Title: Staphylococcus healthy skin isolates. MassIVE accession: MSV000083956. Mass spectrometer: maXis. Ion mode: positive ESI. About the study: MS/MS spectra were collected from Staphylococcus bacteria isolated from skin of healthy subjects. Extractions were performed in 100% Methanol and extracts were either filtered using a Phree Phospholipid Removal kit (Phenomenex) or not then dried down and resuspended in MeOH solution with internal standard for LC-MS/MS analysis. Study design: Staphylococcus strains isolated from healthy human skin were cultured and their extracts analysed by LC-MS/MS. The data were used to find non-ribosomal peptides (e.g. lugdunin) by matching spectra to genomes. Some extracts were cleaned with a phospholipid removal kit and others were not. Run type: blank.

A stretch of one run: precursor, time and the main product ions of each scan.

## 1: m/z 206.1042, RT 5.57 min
> 60 % | 206.1047
5–25 % | 116.0394 116.0545 172.1197 186.1494
≤ 5 % | 100.9923

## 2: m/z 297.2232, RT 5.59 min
> 60 % | 257.2480
25–60 % | 297.2240
5–25 % | 113.0928 177.1259 225.1842 231.1797 239.1439 239.2327 240.2409 241.1582 253.1326 254.2196 255.2612 258.2536 275.2635 276.2617 278.2005 279.2328

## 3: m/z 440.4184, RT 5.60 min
> 60 % | 399.4069
25–60 % | 149.1303 163.1408 175.1544 187.1344 231.1934 399.3474 400.3900 437.3797
5–25 % | 97.0887 107.0869 179.1685 215.1627 228.2400 407.3689 423.3123 425.3136 438.3434

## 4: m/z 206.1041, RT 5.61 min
> 60 % | 206.1035
5–25 % | 116.0550 172.1180 200.0051
≤ 5 % | 121.0291 149.0944 163.0815 165.0512 173.1080 173.1216 176.0852

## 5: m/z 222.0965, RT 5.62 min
> 60 % | 222.1002
25–60 % | 172.1159 206.1252
5–25 % | 116.0553 161.0940 177.0326 204.0851 209.0703

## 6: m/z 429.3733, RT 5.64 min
> 60 % | 429.3725
25–60 % | 121.0761
5–25 % | 137.1313 177.1176 189.1206 205.1105 205.2013 233.2279 241.1591 293.2066 301.2966 381.3419 385.3762 395.3313 395.3815 413.3923 414.3697 427.3546

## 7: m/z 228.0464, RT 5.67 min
> 60 % | 181.0989
25–60 % | 125.0639 134.9644 169.1202 181.0605 195.1155 197.1242 211.0933
5–25 % | 114.0783 195.2323 204.9740

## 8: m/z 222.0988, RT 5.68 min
> 60 % | 222.0997
25–60 % | 172.1145
5–25 % | 97.1015 110.1047 116.0537 118.9883 173.1235 177.0500 180.1136 207.0573

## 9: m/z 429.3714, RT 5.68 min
> 60 % | 429.3733
25–60 % | 427.3520
5–25 % | 112.0777 141.1536 161.1408 171.1194 173.1320 199.1089 221.0473 230.1994 239.1791 291.0842 303.1903 311.2778 319.3168 400.2681 410.3114 427.0150

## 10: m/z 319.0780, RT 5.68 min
> 60 % | 319.0781
25–60 % | 155.0595 317.2080
5–25 % | 89.0564 151.1005 191.0260 204.7929 263.2007 264.2418 302.3032 303.2237 317.2565

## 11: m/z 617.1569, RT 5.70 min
> 60 % | 410.0597 411.0652 412.0630
25–60 % | 413.0635
5–25 % | 116.0558 118.0498 172.1207 240.9560 256.8599 301.2784 310.0350 318.8300 333.2714 356.9605 377.1484 410.0064 410.9961 514.1927

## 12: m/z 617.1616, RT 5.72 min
> 60 % | 412.0668
25–60 % | 410.0389 411.0670 413.0683
5–25 % | 172.1216 278.1721 286.2012 292.1320 311.1081 327.1141 381.0770 410.0703 414.0557 433.3682 454.9717 462.1608 599.2748 614.0422

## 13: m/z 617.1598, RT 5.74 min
> 60 % | 410.0591 411.0689 412.0663
25–60 % | 172.1161
5–25 % | 116.0497 172.0913 174.0918 247.0567 353.2097 354.0002 373.0732 411.0136 413.0026 413.0631 413.9835 414.0591 434.9643 579.4904

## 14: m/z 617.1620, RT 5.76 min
> 60 % | 412.0635
25–60 % | 410.0591 411.0556
5–25 % | 172.1239 230.0257 240.9602 250.9160 327.2277 332.9530 339.1906 371.9865 390.9837 410.0252 410.8055 411.0041 411.9842 412.9944 413.0661

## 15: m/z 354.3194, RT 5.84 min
> 60 % | 331.2917
25–60 % | 118.0785 175.9912 332.3066 354.3196
5–25 % | 149.0952 197.1875 237.1148 246.0272 257.1507 261.2045 266.9956 295.2689 313.3000 325.0884 326.9208 327.2038 331.2561

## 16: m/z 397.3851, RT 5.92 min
> 60 % | 123.1147 145.1189 183.2177 203.1770 207.2092 213.0533 259.2403 279.2656 379.3121
25–60 % | 95.0761 97.0951 135.1192 137.1348 161.1327 199.1453 233.2279 299.2857 339.3041

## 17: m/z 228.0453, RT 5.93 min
> 60 % | 181.0995 228.0439
25–60 % | 143.0791
5–25 % | 86.0543 103.0810 162.9604 181.0687 186.1285 191.1716 202.0782 209.1558 211.0735 211.1983

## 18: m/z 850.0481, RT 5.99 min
> 60 % | 808.0031
25–60 % | 675.9829 850.0540
5–25 % | 227.9287 329.9426 359.2415 405.2138 431.9418 451.9460 502.0213 513.8361 543.9527 544.8441 563.9643 606.0693 678.0118 693.9817 808.9961

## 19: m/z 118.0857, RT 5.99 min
> 60 % | 118.0880
5–25 % | 117.1007 118.0668
≤ 5 % | 118.1792

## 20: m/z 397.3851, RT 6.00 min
> 60 % | 397.3864
25–60 % | 109.1034
5–25 % | 83.0879 97.1026 128.0631 135.1178 155.1377 161.0937 163.1457 168.0168 169.1506 175.1497 189.1655 243.2019 273.2339 299.8315 379.3930 389.9558

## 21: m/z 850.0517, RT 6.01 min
> 60 % | 807.9984
5–25 % | 123.1215 175.9849 231.0768 236.9667 299.9333 327.0947 333.2299 434.1473 523.9563 543.9756 583.9868 655.9756 675.9734 807.9037 807.9296 809.0239 850.0596

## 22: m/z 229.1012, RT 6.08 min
> 60 % | 95.0858 181.0995 229.0995
25–60 % | 153.9398 171.0190 183.0928 185.0098 193.1565 223.9420
5–25 % | 156.0593

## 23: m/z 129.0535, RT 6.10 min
> 60 % | 129.0504
25–60 % | 102.0070

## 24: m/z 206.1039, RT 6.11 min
> 60 % | 206.1016
5–25 % | 116.0576 117.0506 130.1558 148.9869 172.1106
≤ 5 % | 178.9954

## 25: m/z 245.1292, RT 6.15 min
> 60 % | 245.1257
5–25 % | 99.0608 154.0707 203.0387 203.0579 216.1069

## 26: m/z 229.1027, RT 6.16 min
> 60 % | 181.0961
25–60 % | 95.0484 173.1332 229.1011

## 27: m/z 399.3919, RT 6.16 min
> 60 % | 397.3897
25–60 % | 109.1047 149.1358 379.3023
5–25 % | 97.1055 111.0457 121.0904 129.0529 137.1281 163.1417 165.1619 174.1360 262.0846 265.0874 301.2885 340.0426 341.1748 356.0939

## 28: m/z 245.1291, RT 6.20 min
> 60 % | 245.1324
5–25 % | 120.0837 137.1338 161.1058 172.1122 173.9837 181.0953 198.0423 227.1225 228.1572
≤ 5 % | 83.0810 204.0432

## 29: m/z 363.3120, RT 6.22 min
> 60 % | 106.0302 150.0256 165.1037 177.1131 187.1442 195.1158 238.1384 250.0838 361.1518
25–60 % | 99.1208 180.0963 199.0737 293.0482 299.2048 329.2862 361.2087 361.2347 361.2964

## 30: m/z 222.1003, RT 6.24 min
> 60 % | 222.1022
25–60 % | 172.1165
5–25 % | 89.0446 97.0970 115.0704 125.0974 149.0278 165.0581 177.1104 180.0957 194.1006 204.1442 216.9723
≤ 5 % | 117.0866 165.8275

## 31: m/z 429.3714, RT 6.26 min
> 60 % | 113.1336 139.1125 159.1207 160.1236 177.1644 213.1699 330.1347 357.3167
25–60 % | 123.1124 145.0940 255.2047 257.1810 259.2075 343.2628 395.3491 411.3423 411.3730 427.3575

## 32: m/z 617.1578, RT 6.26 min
> 60 % | 412.0680
25–60 % | 410.0583 411.0595
5–25 % | 116.0474 172.0916 172.1144 206.8485 240.9612 324.0909 325.0804 413.0169 413.0583 414.0473 415.0565 417.1485 615.5104
≤ 5 % | 412.0057 495.1203

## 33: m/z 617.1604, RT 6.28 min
> 60 % | 412.0624
25–60 % | 411.0634
5–25 % | 116.0586 172.1140 173.0500 187.1089 240.9529 325.1452 377.0287 410.0596 411.0226 413.0629 516.8182 556.3676 575.3704
≤ 5 % | 415.0579 579.3950 589.1902

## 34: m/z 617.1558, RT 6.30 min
> 60 % | 412.0627
25–60 % | 410.0642 411.0673
5–25 % | 116.0444 117.0540 172.0953 172.1152 201.9961 239.9599 240.9559 255.1719 333.1666 345.1567 360.2314 410.0076 413.0014 413.0691 417.0837

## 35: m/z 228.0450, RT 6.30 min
> 60 % | 228.0422
25–60 % | 181.0995
5–25 % | 113.9688 210.0835

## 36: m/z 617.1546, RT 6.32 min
> 60 % | 412.0654
25–60 % | 172.1171 410.0649 411.0599
5–25 % | 133.0859 159.0993 174.1059 189.1268 240.9526 301.0703 331.2017 410.0310 412.0305 413.0593 414.0550 450.8199 507.4691 615.1673

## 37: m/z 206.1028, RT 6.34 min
> 60 % | 206.1033
5–25 % | 151.1112 165.1116 172.1196
≤ 5 % | 105.0496 116.0458 117.0383 137.1320 143.1205 161.0173 172.0990 173.1171 188.0580 189.0791

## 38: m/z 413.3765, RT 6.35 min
> 60 % | 411.0894
25–60 % | 97.1060 129.0591 133.1063 174.1172 177.1287 243.1561 254.0776 299.2421 411.0482 413.3825
5–25 % | 149.1242 175.1149 198.1119 300.2409 355.2480 388.3776 395.3729

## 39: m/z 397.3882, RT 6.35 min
> 60 % | 397.3826
25–60 % | 109.0988 111.1214 136.0907 137.1323 163.1482 187.1479 203.1786 217.2006 219.2153 381.2750
5–25 % | 98.0337 111.1031 165.1585 275.2743 279.1823 325.1930 355.3491

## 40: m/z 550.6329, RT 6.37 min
> 60 % | 550.6337
5–25 % | 187.1436 201.9676 237.0073 298.3487 299.3384 309.1719 323.0895 323.2032 327.1274 339.9401 379.2402
≤ 5 % | 264.1330 288.2364 366.2704 544.8620 548.3251 548.6079

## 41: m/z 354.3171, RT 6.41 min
> 60 % | 331.3016 354.3186
5–25 % | 97.0970 99.0599 109.1111 111.1190 130.0849 131.0745 145.1233 223.1712 243.2309 248.9877 250.1326 282.2369 313.3094 325.0894 332.2986 349.2925

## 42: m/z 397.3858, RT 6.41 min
> 60 % | 397.3870
25–60 % | 149.1340 178.1260 245.2151 315.3087
5–25 % | 99.1119 114.0598 116.0739 135.1131 167.1391 175.1442 243.2146 253.2817 275.2715 278.0385 289.2931 379.3060 395.3734

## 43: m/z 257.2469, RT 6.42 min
> 60 % | 257.2478
5–25 % | 89.0570 129.0901 163.1430 167.0529 173.1565 187.1758
≤ 5 % | 95.0846 117.0907 122.0985 124.1159 125.0963 167.1469 177.1474 194.0565 203.1670 239.1285

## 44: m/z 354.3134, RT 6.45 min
> 60 % | 313.2901 331.3050
25–60 % | 107.9487 113.0781
5–25 % | 95.0171 95.0905 111.1207 113.0277 116.0631 129.0574 131.0863 158.1494 229.1105 265.2657 314.3126 315.2716 328.2018 332.2936

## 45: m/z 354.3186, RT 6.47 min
> 60 % | 331.3029
25–60 % | 354.3168
5–25 % | 95.0162 131.0582 219.1637 227.1129 247.1064 254.2435 291.2359 295.2946 299.2188 302.0883 313.3113 313.3750 314.2881 317.2479 333.2934 335.2119

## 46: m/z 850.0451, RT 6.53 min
> 60 % | 808.0094
25–60 % | 675.9763 809.0020
5–25 % | 227.9201 231.0742 241.1967 301.1046 359.8961 369.9398 461.9842 469.3124 543.9471 563.9985 655.9873 661.3975 807.8400 807.8699 848.1804

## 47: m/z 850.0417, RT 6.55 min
> 60 % | 807.9971 850.0513
5–25 % | 173.9912 230.1886 247.9319 248.9220 288.0064 297.1609 309.1421 339.9118 376.8883 399.0853 451.9568 499.0685 655.9819 807.8706 808.9895 847.0355

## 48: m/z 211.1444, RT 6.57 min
> 60 % | 211.1470
5–25 % | 153.0670 155.0664 155.1626 183.1124 193.1452

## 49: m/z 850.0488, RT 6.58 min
> 60 % | 807.9965
25–60 % | 850.0510
5–25 % | 232.9172 235.9887 236.9689 244.9962 245.9301 289.9364 312.1709 329.9662 441.9888 489.3769 533.3547 543.9644 561.9789 675.9924 807.8702 808.9979

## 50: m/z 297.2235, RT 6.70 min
> 60 % | 257.2509
25–60 % | 239.2359
5–25 % | 97.0681 111.1084 117.1031 129.0619 136.1112 141.1225 151.1480 207.1415 216.1288 236.1719 242.1612 252.1208 257.1879 275.2545 280.2629 281.2055

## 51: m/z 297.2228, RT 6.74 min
> 60 % | 257.2495
25–60 % | 239.2388
5–25 % | 103.0769 111.1080 120.0843 121.1002 219.2005 239.1392 240.2342 245.2321 258.2521 275.2613
≤ 5 % | 137.0981 222.2353 229.1569 239.1806 275.2244 289.2773

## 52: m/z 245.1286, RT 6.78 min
> 60 % | 245.1317
5–25 % | 114.1471 120.0662 137.1347 143.1517 149.1273 172.0983 181.1026 203.0428 217.1317 227.1874

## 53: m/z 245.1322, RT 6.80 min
> 60 % | 203.0350 221.1488
25–60 % | 124.0794 135.9558 159.0624 191.0827 227.2093 228.1955

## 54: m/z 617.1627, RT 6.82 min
> 60 % | 412.0634
25–60 % | 410.0678 411.0589
5–25 % | 172.1105 173.1178 230.8279 240.9575 286.3143 293.2246 305.1796 361.1691 398.7239 411.9669 413.0358 413.0779 428.0605 497.0551 614.5638

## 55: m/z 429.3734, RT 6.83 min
> 60 % | 429.3761
25–60 % | 99.0806 121.0319 160.1124 213.1556 241.1990 257.2264
5–25 % | 145.0236 228.0997 230.2003 253.1529 302.9665 359.2617 371.3178 376.9679 412.3754 427.3340 427.4063

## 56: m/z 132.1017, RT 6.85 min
> 60 % | 132.1000
5–25 % | 86.0964 115.0391

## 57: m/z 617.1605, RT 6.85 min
> 60 % | 412.0629
25–60 % | 410.0600 411.0561
5–25 % | 87.0480 172.1127 173.1140 312.1107 321.2447 408.0374 410.0173 413.0595 414.0573 415.0402 520.5762
≤ 5 % | 116.0170 457.9025

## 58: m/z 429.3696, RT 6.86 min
> 60 % | 429.3696
25–60 % | 311.2957
5–25 % | 107.0923 121.0971 145.0979 157.0957 173.0963 201.1627 203.1456 231.2135 269.1886 269.2242 291.2784 301.1487 301.2604 351.1527 391.0251 396.3654

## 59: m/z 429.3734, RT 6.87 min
> 60 % | 429.3741
5–25 % | 95.0846 159.1209 161.0929 174.1408 175.1079 241.1370 241.1959 254.8730 255.2084 297.1469 309.1027 332.2012 333.2235 358.3130 371.1613 393.3563 411.3473

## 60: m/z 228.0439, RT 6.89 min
> 60 % | 228.0451
5–25 % | 101.1068 111.1154 158.9649 171.1127 181.0928 182.1653 183.1103 188.9276 193.9201 211.0776

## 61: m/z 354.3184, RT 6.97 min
> 60 % | 331.3045 354.3192
25–60 % | 313.2904
5–25 % | 77.0045 95.0173 95.0857 101.0425 127.0977 131.0852 163.1128 202.1392 257.2209 297.7340 332.3049
≤ 5 % | 97.0407 166.0953 293.2809 338.2933

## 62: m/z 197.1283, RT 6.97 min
> 60 % | 197.1319
5–25 % | 80.9349 169.1325

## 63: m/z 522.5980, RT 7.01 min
> 60 % | 522.5931
5–25 % | 113.0636 123.1209 177.0196 197.1280 242.1617 261.1488 270.2643 271.2699 293.0479 298.3513
≤ 5 % | 359.1382 406.2677 406.9327 501.3687 521.0944

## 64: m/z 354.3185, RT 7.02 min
> 60 % | 331.3044 354.3198
5–25 % | 97.1037 99.0636 109.1062 113.0729 117.0732 145.0900 147.0905 261.2241 272.2508 275.2069 313.2900 314.2874 331.2616 332.3051 333.3321 349.3157

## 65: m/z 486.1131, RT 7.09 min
> 60 % | 486.1133
25–60 % | 223.0686
5–25 % | 192.1803 199.0369 221.0072 226.0421 237.1078 282.0475 283.8254 295.1072 301.0502 385.3506 398.9370 428.3646 445.3266 468.3790 483.3583 484.3300

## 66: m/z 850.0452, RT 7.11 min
> 60 % | 807.9968
25–60 % | 850.0330
5–25 % | 163.0560 228.9090 248.8799 250.9115 256.8111 270.1542 319.9372 397.3414 553.8036 597.0076 655.9758 675.9354 675.9875 718.0226 808.9286 809.0065

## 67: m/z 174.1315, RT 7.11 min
> 60 % | 174.1339
5–25 % | 125.0464 150.8781 157.0771

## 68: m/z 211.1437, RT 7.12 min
> 60 % | 211.1474
5–25 % | 99.0451 150.0637 205.0225

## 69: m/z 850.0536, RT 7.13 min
> 60 % | 808.0028
25–60 % | 676.0209
5–25 % | 216.9485 245.9275 247.9358 350.9708 359.9602 383.9688 412.9185 440.0037 456.9349 523.9620 566.9407 595.0094 732.7915 808.9821 809.0573 810.0017

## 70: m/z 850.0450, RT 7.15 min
> 60 % | 808.0071
5–25 % | 129.0999 145.0139 168.0941 175.9847 203.0822 232.9219 258.9656 460.9993 523.9633 543.9581 583.9756 635.9739 675.9832 744.9568 807.8341 809.0129 850.0406

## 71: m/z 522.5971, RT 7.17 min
> 60 % | 522.5919
5–25 % | 177.1724 227.0385 241.1591 249.0675 270.2915 271.2583 271.3268 284.3282 298.2753 301.1816 369.2466 389.3114 412.0432 415.2149 485.3618 487.1748 505.4505

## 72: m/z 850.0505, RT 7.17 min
> 60 % | 808.0114 850.0450
5–25 % | 227.9277 228.9021 245.9331 246.9237 320.8878 347.9909 475.2679 543.9313 543.9784 564.9572 655.9391 655.9876 805.4962 809.0092 809.9834 810.0171

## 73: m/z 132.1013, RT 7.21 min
> 60 % | 86.0967
25–60 % | 132.1040
5–25 % | 95.2486 104.0762

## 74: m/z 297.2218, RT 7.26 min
> 60 % | 257.2483
25–60 % | 239.2378
5–25 % | 83.0869 85.1036 95.0815 96.0868 101.0603 107.0511 142.9505 167.1020 173.0958 203.1418 239.1184 266.9655 267.9978 275.2435 283.0418 297.2214
